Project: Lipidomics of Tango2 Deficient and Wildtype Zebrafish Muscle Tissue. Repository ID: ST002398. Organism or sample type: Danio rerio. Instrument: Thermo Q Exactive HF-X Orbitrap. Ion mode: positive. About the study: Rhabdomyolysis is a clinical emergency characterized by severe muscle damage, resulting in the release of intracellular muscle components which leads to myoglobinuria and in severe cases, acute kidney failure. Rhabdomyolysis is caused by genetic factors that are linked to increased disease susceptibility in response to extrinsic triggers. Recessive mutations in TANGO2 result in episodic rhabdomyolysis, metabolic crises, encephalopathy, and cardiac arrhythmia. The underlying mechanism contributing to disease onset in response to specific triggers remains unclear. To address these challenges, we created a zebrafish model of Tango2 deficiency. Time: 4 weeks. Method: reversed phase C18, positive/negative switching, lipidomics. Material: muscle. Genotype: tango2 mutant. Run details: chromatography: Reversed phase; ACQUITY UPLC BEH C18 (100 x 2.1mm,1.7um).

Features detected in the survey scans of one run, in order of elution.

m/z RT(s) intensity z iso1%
601.541 717 1.2e7 1 43
586.541 717 1.0e7 1 45
595.530 717 8.5e6 1 38
613.461 717 8.5e6 - -
649.518 717 6.9e6 1 45
659.594 717 6.7e6 - -
644.563 717 6.1e6 - -
265.253 717 5.4e6 - -
1212.037 717 4.7e6 1 100
884.673 717 4.4e6 - -
1279.354 717 3.8e6 1 83
411.348 717 3.5e6 - -
994.726 719 5.9e7 1 67
892.679 719 5.1e7 1 56
588.572 719 3.5e7 1 31
775.671 719 3.4e7 1 54
589.556 719 3.4e7 1 46
704.559 719 3.3e7 1 45
392.293 719 2.2e7 - -
837.686 719 1.7e7 1 46
752.558 719 1.7e7 1 43
659.502 719 1.5e7 1 47
1460.144 719 1.4e7 1 89
628.562 719 1.0e7 - -
593.457 719 9.6e6 1 34
294.316 719 9.4e6 - -
736.581 719 7.6e6 - -
582.583 719 6.6e6 - -
640.625 719 6.0e6 - -
563.540 719 5.2e6 - -
311.258 719 4.9e6 - -
564.572 719 4.8e6 - -
467.410 719 4.1e6 - -
1238.051 719 3.9e6 1 97
383.316 719 3.0e6 - -
439.379 719 2.7e6 - -
806.631 720 1.2e7 - -
365.305 720 6.0e6 - -
900.729 720 5.6e6 1 73
753.645 720 3.2e6 - -
1499.413 720 3.1e6 - -
1573.243 720 3.0e6 - -
355.321 720 3.0e6 - -
696.650 721 2.4e7 1 46
864.646 721 2.0e7 1 60
826.671 721 1.8e7 1 59
954.725 721 1.8e7 1 60
880.682 721 1.6e7 1 54
567.442 721 1.6e7 1 36
626.610 721 1.5e7 1 49
837.602 721 1.4e7 - -
756.591 721 1.3e7 1 39
678.640 721 1.3e7 1 46
972.735 721 1.2e7 1 71
858.705 721 1.1e7 1 63
926.745 721 1.1e7 1 58
801.689 721 9.9e6 - -
677.573 721 9.9e6 - -
565.426 721 7.8e6 - -
882.659 721 7.4e6 1 81
853.575 721 7.3e6 - -
367.321 721 7.2e6 - -
776.612 721 5.3e6 1 59
670.547 721 5.0e6 - -
537.394 721 4.7e6 - -
891.707 721 4.4e6 - -
649.660 721 4.0e6 - -
880.622 721 3.8e6 - -
978.745 721 3.7e6 - -
866.663 723 4.0e7 1 56
838.632 723 3.8e7 1 50
854.667 723 3.5e7 1 58
629.551 723 2.7e7 1 41
812.616 723 2.4e7 - -
782.569 723 1.7e7 - -
789.663 723 1.6e7 - -
762.638 723 1.5e7 1 56
759.575 723 1.1e7 - -
780.554 723 1.1e7 1 45
1658.305 723 8.7e6 1 84
1026.751 723 6.9e6 - -
591.568 723 6.6e6 - -
733.590 723 4.6e6 - -
754.539 723 2.8e6 - -
1428.391 723 2.7e6 - -
337.274 724 3.4e7 1 26
1042.725 724 2.6e7 1 64
669.629 724 1.1e7 - -
1837.389 724 6.9e6 - -
1685.325 724 6.4e6 - -
1058.699 724 5.6e6 - -
854.606 724 5.5e6 - -
311.294 724 5.4e6 - -
808.667 725 5.1e7 1 47
652.624 725 4.9e7 1 40
1626.365 725 4.6e7 1 105
832.688 725 4.0e7 1 53
795.675 725 2.9e7 1 57
1629.326 725 2.2e7 1 111
890.661 725 1.8e7 1 45
1603.313 725 1.4e7 1 90
1681.359 725 1.4e7 1 107
928.708 725 1.2e7 1 54
871.574 725 1.1e7 1 62
1833.422 725 1.0e7 1 113
946.719 725 9.9e6 1 59
947.912 725 9.7e6 1 62
634.614 725 8.2e6 - -
218.828 725 5.9e6 - -
761.625 725 3.9e6 - -
605.606 725 3.1e6 - -
906.635 725 2.9e6 - -
647.644 725 2.9e6 - -
967.881 726 3.1e7 1 75
851.638 726 2.1e7 1 58
848.660 726 1.7e7 1 44
646.613 726 1.3e7 1 57
667.613 726 1.2e7 - -
782.607 726 9.6e6 1 50
777.594 726 7.5e6 - -
386.342 726 6.0e6 - -
874.692 726 4.6e6 - -
882.721 726 3.4e6 1 63
636.628 726 3.1e6 - -
602.588 728 5.1e7 1 41
904.680 728 4.1e7 1 68
1600.350 728 2.5e7 1 107
642.580 728 7.0e6 - -
1655.343 728 6.4e6 1 127
671.560 728 6.1e6 - -
584.577 728 4.7e6 - -
467.373 728 4.0e6 - -
608.598 729 4.9e7 1 40
590.587 729 3.1e7 1 38
653.551 729 2.2e7 1 52
670.579 729 1.6e7 - -
327.289 729 1.5e7 1 23
825.624 729 1.3e7 - -
565.520 729 1.2e7 1 40
688.588 729 1.1e7 - -
675.533 729 9.4e6 1 42
1068.741 729 7.1e6 1 75
693.542 729 6.1e6 - -
393.300 729 5.8e6 - -
630.580 729 5.5e6 - -
740.641 729 3.7e6 - -
268.300 729 3.6e6 - -
850.633 729 3.1e6 - -
852.685 729 3.0e6 - -
1276.356 729 2.7e6 - -
605.512 729 2.7e6 - -
593.457 730 5.3e7 1 46
863.617 730 4.8e7 1 57
918.695 730 4.2e7 1 60
822.643 730 3.8e7 1 51
841.635 730 3.2e7 - -
591.535 730 2.5e7 1 46
620.598 730 2.5e7 1 45
879.592 730 2.5e7 1 54
718.574 730 2.0e7 1 41
769.659 730 1.8e7 1 51
563.410 730 1.5e7 1 35
800.617 730 1.4e7 1 54
659.598 730 1.2e7 1 47
875.714 730 1.1e7 1 76
750.577 730 1.0e7 - -
718.656 730 7.7e6 - -
626.572 730 7.4e6 - -
734.605 730 6.3e6 1 61
850.704 730 5.3e6 - -
388.293 730 3.4e6 - -
827.635 730 3.1e6 - -
690.603 730 2.9e6 - -
889.688 730 2.8e6 - -
628.603 732 5.7e7 1 48
616.564 732 4.3e7 1 37
236.237 732 4.0e7 1 19
594.582 732 3.6e7 1 41
558.561 732 3.2e7 1 42
264.269 732 2.9e7 1 19
565.426 732 2.3e7 1 47
389.305 732 1.4e7 1 30
668.593 732 1.1e7 1 43
1194.167 732 1.0e7 1 91
838.697 732 8.4e6 - -
632.535 732 5.6e6 - -
546.562 732 5.2e6 - -
914.691 732 3.9e6 - -
808.704 732 2.9e6 - -
774.601 733 4.7e7 1 51
633.582 733 3.5e7 1 44
1266.133 733 2.8e7 1 90
600.590 733 2.6e7 1 44
865.719 733 1.9e7 1 56
664.588 733 1.8e7 - -
363.290 733 8.0e6 - -
591.442 733 7.3e6 - -
1246.163 733 5.7e6 1 104
292.300 733 4.2e6 - -
659.561 733 3.9e6 - -
